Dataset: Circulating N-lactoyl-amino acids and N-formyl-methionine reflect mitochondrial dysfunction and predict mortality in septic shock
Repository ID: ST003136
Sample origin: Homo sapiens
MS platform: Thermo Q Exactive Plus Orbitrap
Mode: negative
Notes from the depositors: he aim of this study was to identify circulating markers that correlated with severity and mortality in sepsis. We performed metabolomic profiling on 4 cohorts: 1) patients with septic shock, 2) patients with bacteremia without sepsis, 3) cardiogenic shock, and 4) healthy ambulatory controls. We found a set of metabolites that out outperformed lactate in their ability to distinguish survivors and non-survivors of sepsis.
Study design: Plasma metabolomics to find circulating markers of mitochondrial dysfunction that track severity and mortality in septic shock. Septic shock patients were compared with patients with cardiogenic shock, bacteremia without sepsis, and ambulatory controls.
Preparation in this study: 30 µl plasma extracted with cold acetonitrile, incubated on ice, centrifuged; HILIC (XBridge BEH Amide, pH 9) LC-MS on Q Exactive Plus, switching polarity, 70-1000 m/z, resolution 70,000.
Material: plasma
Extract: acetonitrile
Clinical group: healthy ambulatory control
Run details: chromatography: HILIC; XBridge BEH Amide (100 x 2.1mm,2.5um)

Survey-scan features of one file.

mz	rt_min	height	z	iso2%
293.069	4.97	1.3e6	1	-
169.062	4.99	1.5e6	1	-
111.020	5.01	1.2e6	-	-
105.019	5.03	1.3e7	1	1
71.014	5.03	9.6e6	-	-
141.017	5.03	8.4e6	-	-
126.003	5.03	2.7e6	-	-
74.024	5.03	2.7e6	-	-
242.052	5.03	2.1e6	1	-
180.034	5.03	1.9e6	1	-
128.072	5.03	1.8e6	1	-
125.011	5.03	1.4e6	-	-
360.098	5.03	9.4e5	-	-
114.056	5.04	5.9e7	1	-
146.082	5.04	1.7e7	1	-
287.052	5.04	8.5e6	1	-
326.146	5.04	6.4e6	1	-
111.020	5.04	3.6e6	1	-
115.059	5.04	3.5e6	1	-
304.071	5.04	2.8e6	1	6
187.073	5.04	2.8e6	1	-
196.059	5.04	2.0e6	1	-
89.043	5.04	1.5e6	-	-
332.166	5.04	1.5e6	-	-
122.028	5.04	1.3e6	-	-
125.024	5.04	1.3e6	-	-
302.092	5.04	1.3e6	-	-
285.083	5.04	1.1e6	1	-
101.025	5.06	3.1e7	-	-
294.120	5.06	2.5e7	1	2
351.141	5.06	6.7e6	1	-
300.140	5.06	5.5e6	1	-
171.078	5.06	5.1e6	1	-
360.131	5.06	3.5e6	1	-
90.019	5.06	1.9e6	-	-
215.025	5.06	1.8e6	-	-
357.161	5.06	1.6e6	-	-
184.098	5.06	1.5e6	1	-
217.048	5.06	1.2e6	-	-
175.072	5.06	1.1e6	-	-
215.137	5.06	9.8e5	-	-
219.034	5.06	9.6e5	-	-
89.025	5.08	1.0e8	-	-
221.067	5.08	1.7e7	1	1
85.030	5.08	1.1e7	-	-
149.055	5.08	7.1e6	-	-
401.130	5.08	3.0e6	1	-
136.052	5.08	2.7e6	-	-
181.072	5.10	5.7e6	1	-
72.993	5.10	3.8e6	-	-
401.698	5.10	2.1e6	2	-
177.041	5.10	2.0e6	1	-
269.088	5.10	1.9e6	1	-
299.099	5.10	1.9e6	-	-
114.020	5.10	1.5e6	-	-
311.666	5.10	1.3e6	2	-
87.009	5.12	1.2e7	-	-
132.030	5.12	9.8e6	1	-
125.024	5.12	3.1e6	-	-
216.099	5.12	1.8e6	-	-
196.073	5.12	1.7e6	-	-
319.115	5.12	1.6e6	-	-
215.033	5.14	2.5e8	1	32
221.053	5.14	6.1e7	-	-
92.035	5.14	3.0e7	-	-
223.050	5.14	2.0e7	-	-
74.024	5.14	1.6e7	-	-
220.050	5.14	3.7e6	-	-
89.043	5.14	3.0e6	-	-
222.047	5.14	1.3e6	-	-
311.110	5.14	1.1e6	-	-
71.014	5.16	5.6e7	1	1
85.030	5.16	1.3e7	1	6
95.014	5.16	6.6e6	1	-
155.046	5.16	3.8e6	1	-
173.057	5.16	2.5e6	1	-
154.062	5.16	2.4e6	-	-
197.082	5.16	1.3e6	-	-
163.061	5.16	1.0e6	-	-
179.056	5.18	2.3e8	1	1
89.025	5.18	1.2e8	1	1
113.025	5.18	8.9e7	1	1
101.025	5.18	6.3e7	1	1
185.076	5.18	5.7e7	1	2
161.046	5.18	5.6e7	1	1
119.035	5.18	5.0e7	1	1
143.035	5.18	4.0e7	1	1
239.078	5.18	3.0e7	1	2
118.041	5.18	2.2e7	-	-
131.035	5.18	1.7e7	1	1
149.046	5.18	1.6e7	1	1
87.009	5.18	1.6e7	1	1
105.038	5.18	1.4e7	-	-
167.066	5.18	1.3e7	-	-
123.049	5.18	1.2e7	-	-
222.062	5.18	1.1e7	1	2
359.120	5.18	9.9e6	1	3
149.055	5.18	9.2e6	-	-
245.098	5.18	7.5e6	1	-
310.097	5.18	6.1e6	1	6
365.140	5.18	5.0e6	1	5
72.993	5.18	4.3e6	1	21
125.024	5.18	4.3e6	1	-
136.052	5.18	4.2e6	-	-
90.019	5.18	3.7e6	-	-
184.073	5.18	3.6e6	-	-
83.014	5.18	3.1e6	1	-
228.082	5.18	3.0e6	-	-
73.030	5.18	2.0e6	-	-
75.009	5.18	1.9e6	-	-
100.031	5.18	1.8e6	-	-
300.047	5.18	1.7e6	2	-
225.062	5.18	1.7e6	1	-
97.030	5.18	1.5e6	-	-
316.117	5.18	1.4e6	-	-
115.040	5.18	1.4e6	-	-
103.040	5.18	1.2e6	-	-
117.038	5.18	1.1e6	-	-
166.062	5.18	8.8e5	-	-
71.014	5.20	6.3e7	1	1
135.030	5.20	5.8e7	1	1
102.056	5.20	2.0e6	-	-
372.130	5.20	1.8e6	-	-
99.009	5.20	1.5e6	-	-
112.017	5.20	9.5e5	-	-
379.146	5.20	9.5e5	-	-
153.017	5.20	9.4e5	-	-
367.105	5.22	1.7e7	1	-
373.126	5.22	7.2e6	1	3
366.109	5.22	4.4e6	-	-
282.120	5.22	9.9e5	-	-
102.056	5.24	3.4e6	1	-
101.061	5.24	8.8e5	-	-
319.067	5.26	6.0e6	1	-
342.120	5.26	5.0e6	1	-
458.188	5.26	1.9e6	1	-
348.140	5.26	1.0e6	-	-
167.021	5.28	2.3e8	1	1
182.032	5.28	2.6e7	1	1
278.125	5.28	1.8e7	1	-
158.082	5.28	3.9e6	-	-
284.145	5.28	3.8e6	-	-
168.018	5.28	3.6e6	1	-
139.026	5.28	3.5e6	1	-
438.214	5.28	1.8e6	1	-
116.929	5.28	1.5e6	-	-
249.024	5.28	1.3e6	-	-
267.110	5.28	1.2e6	-	-
347.085	5.28	1.1e6	1	-
96.021	5.28	9.8e5	-	-
145.014	5.28	9.4e5	-	-
335.050	5.30	5.7e7	1	1
165.006	5.30	8.8e6	1	18
166.013	5.30	7.7e6	1	-
183.016	5.30	5.2e6	-	-
357.032	5.30	4.1e6	1	-
315.042	5.30	3.6e6	1	-
446.153	5.30	1.5e6	-	-
181.001	5.30	1.3e6	-	-
154.966	5.30	1.3e6	-	-
165.041	5.34	5.2e6	1	-
323.079	5.34	1.9e6	1	-
149.046	5.38	1.1e7	1	-
329.109	5.38	1.6e6	-	-
74.024	5.38	9.7e5	-	-
88.041	5.38	9.0e5	-	-
83.025	5.40	1.2e6	1	-
103.040	5.42	9.2e5	-	-
89.025	5.44	1.1e7	-	-
92.035	5.44	3.1e6	-	-
158.989	5.46	1.6e7	1	-
101.025	5.46	5.0e6	-	-
337.055	5.46	1.1e6	1	-
139.976	5.48	4.8e6	1	7
91.051	5.48	2.9e6	-	-
142.975	5.48	2.6e6	1	9
548.899	5.50	3.8e6	1	35
212.958	5.50	9.3e5	-	-
156.991	5.52	2.8e8	1	8
352.945	5.52	2.4e7	1	21
254.968	5.52	1.3e7	1	15
450.922	5.52	1.1e7	1	28
310.935	5.52	3.8e6	-	-
408.912	5.52	3.0e6	1	28
130.051	5.52	1.6e6	1	-
646.876	5.52	1.3e6	1	42
506.888	5.52	1.2e6	1	42
91.051	5.53	6.5e7	-	-
189.028	5.53	4.4e7	1	7
186.018	5.53	3.2e7	1	8
384.982	5.53	4.2e6	1	21
381.972	5.53	3.1e6	1	19
482.959	5.53	2.3e6	1	27
287.005	5.53	1.9e6	-	-
479.949	5.53	1.9e6	1	25
283.995	5.53	1.6e6	1	15
414.008	5.53	9.8e5	-	-
580.936	5.53	9.7e5	1	40
88.041	5.55	4.8e7	1	4
218.054	5.55	1.6e7	1	8
